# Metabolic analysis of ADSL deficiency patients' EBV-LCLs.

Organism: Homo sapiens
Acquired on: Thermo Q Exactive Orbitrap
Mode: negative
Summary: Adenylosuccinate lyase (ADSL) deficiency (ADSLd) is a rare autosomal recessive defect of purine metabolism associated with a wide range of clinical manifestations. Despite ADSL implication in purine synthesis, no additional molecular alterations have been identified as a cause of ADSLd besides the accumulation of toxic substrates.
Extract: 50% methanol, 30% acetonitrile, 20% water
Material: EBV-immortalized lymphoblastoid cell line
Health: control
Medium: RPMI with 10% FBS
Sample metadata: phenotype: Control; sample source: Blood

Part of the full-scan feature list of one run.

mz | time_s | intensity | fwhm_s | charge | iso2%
128.046 | 245 | 1.2e5 | 19 | - | -
128.024 | 245 | 1.2e5 | 14 | - | -
175.061 | 245 | 1.2e5 | 133 | - | -
226.083 | 245 | 8.5e4 | 13 | - | -
182.810 | 245 | 7.1e4 | 6 | - | -
125.900 | 246 | 2.5e5 | 26 | - | -
303.000 | 246 | 2.1e5 | 20 | 1 | -
280.063 | 246 | 1.4e5 | 24 | - | -
430.085 | 246 | 7.1e4 | 14 | - | -
201.113 | 246 | 6.4e4 | 25 | - | -
131.043 | 246 | 5.7e4 | 8 | - | -
190.010 | 248 | 5.5e5 | 35 | - | -
428.988 | 248 | 6.7e4 | 9 | - | -
127.917 | 248 | 6.1e4 | 29 | - | -
115.040 | 249 | 4.9e5 | 42 | - | -
176.817 | 249 | 4.3e5 | 51 | - | -
224.023 | 249 | 1.1e5 | 21 | - | -
103.015 | 249 | 7.4e4 | 11 | - | -
140.986 | 250 | 1.3e5 | 28 | - | -
349.126 | 250 | 7.6e4 | 28 | - | -
123.045 | 250 | 5.2e4 | 10 | - | -
386.183 | 251 | 5.6e4 | 16 | - | -
223.798 | 251 | 5.4e4 | 8 | - | -
203.056 | 251 | 5.0e4 | 48 | - | -
221.150 | 253 | 9.6e4 | 20 | - | -
317.079 | 253 | 9.4e4 | 6 | - | -
363.017 | 253 | 8.5e4 | 6 | - | -
239.065 | 253 | 6.2e4 | 14 | - | -
308.099 | 253 | 5.9e4 | 9 | - | -
245.103 | 253 | 5.8e4 | 20 | - | -
239.093 | 253 | 5.7e4 | 8 | - | -
178.815 | 254 | 5.8e5 | 58 | - | -
152.035 | 254 | 2.9e5 | 227 | - | -
255.982 | 254 | 2.9e5 | 37 | - | -
125.900 | 254 | 2.6e5 | 27 | - | -
297.071 | 254 | 1.8e5 | 16 | - | -
361.946 | 254 | 1.1e5 | 19 | - | -
130.095 | 254 | 8.6e4 | 9 | - | -
208.028 | 254 | 7.8e4 | 13 | - | -
241.108 | 254 | 6.2e4 | 24 | - | -
244.171 | 254 | 5.4e4 | 15 | - | -
295.974 | 255 | 1.5e5 | 38 | - | -
130.093 | 255 | 1.1e5 | 20 | - | -
219.186 | 255 | 1.1e5 | 43 | - | -
281.112 | 255 | 1.1e5 | 15 | - | -
262.145 | 255 | 1.1e5 | 66 | - | -
82.030 | 255 | 8.9e4 | 24 | - | -
269.140 | 255 | 5.8e4 | 10 | - | -
166.040 | 255 | 5.6e4 | 42 | - | -
247.082 | 255 | 5.1e4 | 19 | - | -
126.020 | 256 | 2.6e5 | 28 | - | -
132.868 | 256 | 2.6e5 | 48 | - | -
134.865 | 256 | 1.5e5 | 51 | - | -
130.091 | 256 | 9.3e4 | 10 | - | -
123.971 | 256 | 7.2e4 | 15 | - | -
155.035 | 256 | 5.8e4 | 123 | - | -
159.103 | 256 | 5.6e4 | 22 | - | -
173.057 | 256 | 5.1e4 | 30 | - | -
116.035 | 258 | 5.6e5 | 14 | - | -
129.019 | 258 | 2.1e5 | 37 | - | -
130.082 | 258 | 1.2e5 | 10 | - | -
153.092 | 258 | 8.6e4 | 80 | - | -
269.103 | 258 | 6.7e4 | 63 | - | -
177.040 | 258 | 6.1e4 | 35 | - | -
180.813 | 259 | 2.8e5 | 48 | - | -
231.023 | 259 | 1.8e5 | 29 | - | -
307.167 | 259 | 9.2e4 | 46 | - | -
283.164 | 259 | 9.1e4 | 15 | - | -
93.019 | 259 | 8.8e4 | 159 | - | -
130.095 | 259 | 8.4e4 | 10 | - | -
264.161 | 259 | 8.4e4 | 20 | - | -
98.025 | 260 | 6.3e5 | 118 | 1 | -
73.029 | 260 | 4.6e5 | 9 | - | -
187.072 | 260 | 4.0e5 | 34 | 1 | -
177.034 | 260 | 1.4e5 | 42 | - | -
136.863 | 260 | 8.8e4 | 25 | - | -
130.102 | 260 | 7.6e4 | 11 | - | -
131.084 | 260 | 6.2e4 | 43 | - | -
219.208 | 260 | 6.2e4 | 19 | - | -
219.145 | 260 | 5.3e4 | 8 | - | -
283.155 | 260 | 5.1e4 | 129 | - | -
104.035 | 262 | 1.4e5 | 29 | - | -
148.050 | 262 | 1.2e5 | 25 | - | -
120.046 | 262 | 6.4e4 | 120 | - | -
144.030 | 263 | 5.3e5 | 30 | - | -
80.012 | 263 | 4.2e5 | 16 | - | -
74.025 | 263 | 2.5e5 | 47 | - | -
119.035 | 263 | 1.8e5 | 74 | - | -
160.061 | 263 | 1.4e5 | 25 | - | -
192.034 | 263 | 7.2e4 | 28 | - | -
84.991 | 263 | 6.0e4 | 39 | - | -
168.067 | 263 | 5.6e4 | 22 | - | -
222.765 | 264 | 3.8e5 | 52 | - | -
165.077 | 264 | 1.9e5 | 14 | - | -
226.761 | 264 | 7.8e4 | 22 | - | -
208.020 | 264 | 6.8e4 | 18 | - | -
320.011 | 265 | 2.4e5 | 29 | - | -
114.936 | 265 | 1.3e5 | 90 | - | -
193.087 | 265 | 5.0e4 | 11 | - | -
94.984 | 267 | 6.1e4 | 8 | - | -
189.040 | 268 | 4.9e5 | 30 | - | -
168.028 | 268 | 1.7e5 | 37 | - | -
219.186 | 268 | 1.1e5 | 9 | - | -
146.052 | 268 | 8.0e4 | 14 | - | -
102.020 | 269 | 4.9e5 | 9 | - | -
125.900 | 270 | 2.3e5 | 27 | - | -
176.002 | 270 | 1.6e5 | 28 | - | -
283.069 | 270 | 6.1e4 | 23 | - | -
130.095 | 270 | 6.0e4 | 6 | - | -
124.991 | 272 | 3.3e5 | 27 | - | -
167.035 | 272 | 7.0e4 | 36 | - | -
146.028 | 272 | 5.9e4 | 10 | - | -
73.030 | 273 | 4.7e5 | 11 | - | -
178.072 | 273 | 1.9e5 | 18 | - | -
219.143 | 273 | 7.5e4 | 15 | - | -
130.072 | 273 | 6.9e4 | 11 | - | -
72.009 | 273 | 6.4e4 | 113 | - | -
94.993 | 273 | 5.3e4 | 6 | - | -
102.056 | 274 | 6.4e5 | 19 | - | -
219.186 | 274 | 1.1e5 | 9 | - | -
136.040 | 274 | 5.6e4 | 16 | - | -
214.070 | 275 | 1.2e5 | 36 | - | -
116.072 | 277 | 2.5e5 | 23 | - | -
130.082 | 277 | 1.0e5 | 14 | - | -
271.119 | 277 | 5.1e4 | 28 | - | -
73.030 | 278 | 4.5e5 | 10 | - | -
283.164 | 278 | 1.2e5 | 16 | - | -
149.045 | 278 | 9.1e4 | 30 | - | -
102.020 | 279 | 6.5e5 | 11 | - | -
170.079 | 279 | 1.3e5 | 19 | - | -
224.093 | 279 | 5.3e4 | 58 | - | -
304.053 | 280 | 3.0e5 | 20 | - | -
185.046 | 280 | 7.7e4 | 60 | - | -
102.056 | 282 | 6.4e5 | 13 | - | -
184.968 | 282 | 3.1e5 | 124 | - | -
185.022 | 282 | 9.8e4 | 22 | - | -
76.970 | 283 | 3.2e5 | 51 | - | -
135.032 | 283 | 9.4e4 | 13 | - | -
130.082 | 283 | 9.2e4 | 6 | - | -
289.056 | 283 | 8.8e4 | 17 | - | -
130.102 | 283 | 6.9e4 | 13 | - | -
219.209 | 283 | 6.0e4 | 39 | - | -
330.070 | 284 | 9.0e4 | 15 | - | -
92.026 | 284 | 7.4e4 | 120 | - | -
329.048 | 284 | 7.3e4 | 14 | - | -
102.020 | 286 | 6.2e5 | 13 | - | -
351.056 | 286 | 6.1e4 | 16 | - | -
199.061 | 287 | 8.0e4 | 135 | - | -
176.056 | 288 | 7.8e4 | 20 | - | -
125.900 | 289 | 2.0e5 | 19 | - | -
128.072 | 289 | 8.9e4 | 111 | - | -
301.121 | 289 | 6.7e4 | 11 | - | -
233.022 | 289 | 6.1e4 | 14 | - | -
73.030 | 291 | 4.5e5 | 6 | - | -
254.104 | 291 | 5.2e4 | 34 | - | -
80.917 | 292 | 2.7e5 | 86 | - | -
219.186 | 292 | 1.1e5 | 20 | - | -
322.009 | 293 | 2.3e5 | 19 | - | -
113.036 | 293 | 8.7e4 | 52 | - | -
102.056 | 295 | 6.0e5 | 8 | - | -
203.067 | 295 | 4.3e5 | 29 | - | -
76.970 | 295 | 2.9e5 | 13 | - | -
134.973 | 295 | 7.2e4 | 114 | - | -
272.019 | 295 | 6.6e4 | 24 | - | -
93.046 | 295 | 5.3e4 | 23 | - | -
205.072 | 295 | 5.2e4 | 27 | - | -
121.051 | 296 | 4.1e5 | 18 | - | -
157.025 | 296 | 1.2e5 | 30 | - | -
319.077 | 296 | 8.6e4 | 14 | - | -
188.036 | 297 | 1.3e5 | 20 | - | -
232.026 | 297 | 9.1e4 | 17 | - | -
117.929 | 297 | 7.9e4 | 96 | - | -
174.962 | 297 | 5.5e4 | 6 | - | -
137.036 | 298 | 4.0e5 | 30 | 1 | -
76.970 | 300 | 3.2e5 | 10 | - | -
73.030 | 301 | 4.8e5 | 25 | - | -
80.012 | 301 | 3.7e5 | 5 | - | -
167.071 | 301 | 5.3e4 | 49 | - | -
219.167 | 302 | 8.7e4 | 34 | - | -
162.960 | 305 | 5.6e5 | 121 | - | -
219.143 | 305 | 5.9e4 | 22 | - | -
219.186 | 306 | 1.2e5 | 49 | - | -
310.878 | 307 | 5.7e4 | 67 | - | -
174.955 | 308 | 2.0e5 | 102 | - | -
272.922 | 308 | 6.9e4 | 104 | - | -
334.897 | 310 | 2.1e5 | 82 | - | -
195.906 | 310 | 1.3e5 | 113 | - | -
330.171 | 311 | 5.3e4 | 112 | - | -
102.056 | 312 | 6.3e5 | 16 | - | -
85.030 | 312 | 4.2e5 | 136 | - | -
206.047 | 312 | 1.9e5 | 142 | - | -
83.036 | 312 | 6.5e4 | 111 | - | -
78.919 | 315 | 2.5e5 | 47 | - | -
125.900 | 315 | 2.3e5 | 22 | - | -
283.078 | 316 | 1.5e5 | 66 | - | -
116.929 | 317 | 6.2e5 | 106 | - | -
154.947 | 317 | 4.2e5 | 106 | - | -
225.065 | 317 | 8.7e4 | 19 | - | -
214.022 | 317 | 7.4e4 | 20 | - | -
310.902 | 317 | 5.6e4 | 46 | - | -
102.056 | 319 | 5.9e5 | 6 | - | -
228.932 | 320 | 5.4e5 | 116 | - | -
73.030 | 320 | 4.7e5 | 18 | - | -
188.939 | 320 | 2.9e5 | 116 | - | -
206.950 | 320 | 1.6e5 | 115 | - | -
140.978 | 320 | 1.2e5 | 123 | - | -
115.040 | 321 | 4.5e5 | 112 | - | -
180.034 | 321 | 2.0e5 | 24 | - | -
194.940 | 321 | 6.2e4 | 68 | - | -
118.051 | 321 | 5.5e4 | 89 | - | -
84.009 | 324 | 7.0e5 | 32 | - | -
125.900 | 324 | 1.8e5 | 6 | - | -
400.868 | 324 | 1.2e5 | 70 | - | -
116.960 | 324 | 6.2e4 | 99 | - | -
78.919 | 326 | 2.5e5 | 8 | - | -
167.058 | 326 | 2.2e5 | 290 | - | -
152.996 | 326 | 5.2e4 | 25 | - | -
173.957 | 327 | 3.1e5 | 109 | - | -
312.915 | 327 | 1.2e5 | 82 | - | -
233.924 | 327 | 8.9e4 | 35 | - | -
244.906 | 327 | 6.9e4 | 85 | - | -
94.977 | 327 | 6.5e4 | 82 | - | -
76.970 | 329 | 3.1e5 | 16 | - | -
259.130 | 329 | 6.7e4 | 54 | - | -
220.083 | 329 | 6.5e4 | 52 | - | -
173.057 | 329 | 6.5e4 | 29 | - | -
80.012 | 330 | 3.8e5 | 49 | - | -
294.904 | 330 | 2.1e5 | 92 | - | -
242.078 | 330 | 1.7e5 | 18 | - | -
272.883 | 330 | 1.1e5 | 95 | - | -
94.971 | 330 | 5.2e4 | 27 | - | -
232.925 | 331 | 3.8e5 | 100 | - | -
300.904 | 331 | 5.1e4 | 18 | - | -
102.056 | 333 | 6.8e5 | 37 | - | -
98.025 | 333 | 3.9e5 | 9 | - | -
125.900 | 333 | 1.8e5 | 22 | - | -
97.030 | 333 | 6.0e4 | 115 | - | -
171.077 | 333 | 5.6e4 | 57 | - | -
235.954 | 334 | 2.0e5 | 106 | - | -
377.983 | 334 | 8.6e4 | 92 | - | -
313.931 | 336 | 9.8e4 | 82 | - | -
80.917 | 338 | 4.6e5 | 19 | - | -
78.919 | 338 | 4.2e5 | 9 | - | -
290.029 | 338 | 8.5e4 | 92 | - | -
268.925 | 339 | 9.1e4 | 77 | - | -
156.943 | 339 | 6.6e4 | 91 | - | -
105.019 | 341 | 3.3e5 | 28 | - | -
243.062 | 343 | 4.5e5 | 18 | 1 | 7
146.082 | 343 | 1.7e5 | 23 | - | -
132.030 | 343 | 6.9e4 | 19 | - | -
73.030 | 344 | 4.8e5 | 30 | - | -
258.982 | 344 | 5.1e4 | 29 | - | -
76.970 | 345 | 3.0e5 | 15 | - | -
332.860 | 345 | 8.7e4 | 26 | - | -
96.985 | 345 | 8.5e4 | 142 | - | -
330.862 | 345 | 8.5e4 | 29 | - | -
99.082 | 345 | 5.2e4 | 34 | - | -
252.884 | 346 | 3.2e5 | 29 | - | -
170.082 | 346 | 1.1e5 | 105 | - | -
258.782 | 346 | 6.1e4 | 29 | - | -
78.919 | 348 | 6.4e5 | 11 | - | -
254.882 | 348 | 3.3e5 | 29 | - | -
300.009 | 348 | 1.4e5 | 26 | - | -
219.186 | 348 | 1.3e5 | 30 | - | -
298.047 | 348 | 6.1e4 | 38 | - | -
371.066 | 348 | 5.8e4 | 64 | - | -
167.852 | 349 | 5.2e5 | 26 | - | -
142.917 | 349 | 4.0e5 | 28 | - | -
94.984 | 349 | 6.2e4 | 39 | - | -
140.919 | 350 | 3.8e5 | 28 | - | -
171.848 | 350 | 2.1e5 | 32 | - | -
125.900 | 350 | 1.5e5 | 6 | - | -
302.007 | 350 | 1.4e5 | 25 | - | -
266.741 | 350 | 1.0e5 | 29 | - | -
150.042 | 350 | 9.7e4 | 14 | - | -
268.740 | 350 | 7.9e4 | 33 | - | -
249.782 | 350 | 6.9e4 | 21 | - | -
163.897 | 350 | 5.3e4 | 25 | - | -
187.098 | 351 | 1.4e5 | 58 | - | -
135.971 | 351 | 6.5e4 | 133 | - | -
290.037 | 351 | 6.0e4 | 20 | - | -
160.849 | 351 | 6.0e4 | 57 | - | -
78.919 | 353 | 6.6e5 | 10 | - | -
170.102 | 353 | 9.5e4 | 125 | - | -
312.011 | 354 | 1.3e5 | 116 | - | -
143.916 | 354 | 7.9e4 | 33 | - | -
191.104 | 354 | 7.6e4 | 20 | - | -
126.056 | 354 | 7.2e4 | 34 | - | -
298.087 | 355 | 2.6e5 | 21 | - | -
219.164 | 355 | 1.1e5 | 104 | - | -
313.004 | 355 | 5.1e4 | 9 | - | -
103.999 | 356 | 4.9e5 | 35 | - | -
76.970 | 356 | 3.1e5 | 13 | - | -
381.203 | 356 | 8.5e4 | 50 | - | -
219.143 | 356 | 6.5e4 | 18 | - | -
149.045 | 358 | 3.2e5 | 30 | - | -
263.183 | 358 | 6.9e4 | 19 | - | -
219.210 | 358 | 6.0e4 | 10 | - | -
146.966 | 359 | 3.2e5 | 54 | - | -
168.050 | 359 | 1.7e5 | 241 | - | -
271.234 | 359 | 1.7e5 | 18 | - | -
109.030 | 359 | 6.8e4 | 30 | - | -
296.074 | 359 | 6.0e4 | 14 | - | -
270.079 | 359 | 5.7e4 | 18 | - | -
164.114 | 360 | 1.6e5 | 20 | - | -
204.913 | 360 | 6.6e4 | 99 | - | -
442.015 | 360 | 5.2e4 | 19 | - | -
76.970 | 362 | 3.1e5 | 9 | - | -
124.107 | 362 | 1.0e5 | 8 | - | -
208.104 | 362 | 9.6e4 | 25 | - | -
444.199 | 362 | 6.3e4 | 116 | - | -
219.190 | 362 | 5.5e4 | 31 | - | -
219.140 | 362 | 5.2e4 | 10 | - | -
126.129 | 362 | 5.1e4 | 8 | - | -
123.116 | 363 | 5.4e5 | 21 | - | -
80.012 | 363 | 3.8e5 | 18 | - | -
124.117 | 363 | 1.7e5 | 14 | - | -
124.128 | 363 | 8.4e4 | 16 | - | -
124.114 | 363 | 7.3e4 | 11 | - | -
96.977 | 364 | 3.3e5 | 118 | - | -
114.936 | 364 | 1.3e5 | 14 | - | -
102.056 | 365 | 6.1e5 | 13 | - | -
114.056 | 365 | 3.9e5 | 6 | - | -
250.037 | 365 | 1.3e5 | 126 | - | -
125.119 | 365 | 8.9e4 | 21 | - | -
212.024 | 365 | 8.8e4 | 16 | - | -
336.051 | 365 | 7.6e4 | 14 | - | -
216.830 | 365 | 7.0e4 | 15 | - | -
376.044 | 365 | 6.2e4 | 16 | - | -
221.801 | 367 | 1.2e5 | 14 | - | -
203.056 | 367 | 5.2e4 | 18 | - | -
124.127 | 368 | 1.9e5 | 19 | - | -
94.984 | 368 | 6.2e4 | 44 | - | -
219.158 | 368 | 5.3e4 | 29 | - | -
127.897 | 369 | 2.0e5 | 20 | - | -
114.936 | 369 | 1.1e5 | 15 | - | -
220.008 | 370 | 2.4e5 | 28 | - | -
261.167 | 372 | 6.4e4 | 6 | - | -
125.900 | 373 | 4.2e5 | 20 | - | -
76.970 | 373 | 2.9e5 | 15 | - | -
223.798 | 373 | 1.2e5 | 16 | - | -
225.796 | 373 | 6.3e4 | 14 | - | -
182.081 | 373 | 6.0e4 | 9 | - | -
151.061 | 374 | 3.0e5 | 18 | - | -
180.926 | 375 | 1.6e5 | 13 | - | -
182.923 | 375 | 7.5e4 | 10 | - | -
246.898 | 377 | 9.7e4 | 13 | - | -
216.781 | 377 | 5.4e4 | 10 | - | -
317.972 | 378 | 6.1e4 | 8 | - | -
135.895 | 379 | 3.6e5 | 8 | - | -
172.015 | 379 | 1.4e5 | 16 | - | -
200.889 | 379 | 5.5e4 | 9 | - | -
253.087 | 380 | 2.5e5 | 56 | - | -
198.892 | 380 | 8.8e4 | 11 | - | -
158.944 | 380 | 6.0e4 | 13 | - | -
308.995 | 382 | 1.8e5 | 30 | - | -
224.013 | 382 | 9.3e4 | 15 | - | -
192.988 | 382 | 8.5e4 | 21 | - | -
174.839 | 383 | 8.5e4 | 14 | - | -
155.866 | 383 | 5.6e4 | 18 | - | -
135.895 | 384 | 4.3e5 | 5 | - | -
288.022 | 384 | 5.7e4 | 11 | - | -
96.977 | 385 | 2.5e5 | 5 | - | -
249.920 | 385 | 2.2e5 | 18 | - | -
114.063 | 385 | 7.5e4 | 21 | - | -
219.209 | 385 | 7.0e4 | 19 | - | -
173.828 | 387 | 4.4e5 | 29 | - | -
247.923 | 387 | 1.8e5 | 15 | - | -
96.960 | 387 | 1.1e5 | 23 | - | -
132.900 | 388 | 2.2e5 | 48 | - | -
135.034 | 388 | 1.3e5 | 30 | - | -
114.059 | 388 | 1.1e5 | 15 | - | -
175.828 | 388 | 5.1e4 | 13 | - | -
103.999 | 389 | 6.2e5 | 26 | - | -
130.957 | 389 | 5.9e5 | 9 | - | -
96.979 | 389 | 1.7e5 | 4 | - | -
251.918 | 389 | 1.3e5 | 15 | - | -
172.842 | 389 | 1.1e5 | 14 | - | -
114.068 | 389 | 9.9e4 | 11 | - | -
114.043 | 389 | 9.5e4 | 13 | - | -
311.102 | 389 | 5.1e4 | 19 | - | -
137.892 | 390 | 1.7e5 | 46 | - | -
238.049 | 390 | 1.3e5 | 24 | - | -
154.037 | 390 | 8.9e4 | 36 | - | -
242.062 | 390 | 8.1e4 | 19 | - | -
333.112 | 390 | 6.7e4 | 10 | - | -
284.091 | 390 | 6.3e4 | 21 | - | -
253.915 | 390 | 5.3e4 | 10 | - | -
72.993 | 390 | 5.2e4 | 13 | - | -
177.034 | 390 | 5.1e4 | 15 | - | -
192.088 | 392 | 3.0e5 | 29 | - | -
197.808 | 392 | 3.0e5 | 5 | - | -
195.811 | 392 | 2.3e5 | 5 | - | -
160.842 | 392 | 2.1e5 | 13 | - | -
162.839 | 392 | 2.1e5 | 10 | - | -
76.959 | 392 | 1.8e5 | 45 | - | -
96.966 | 392 | 1.4e5 | 13 | - | -
199.805 | 392 | 1.2e5 | 9 | - | -
419.177 | 392 | 1.2e5 | 21 | - | -
243.087 | 392 | 1.0e5 | 11 | - | -
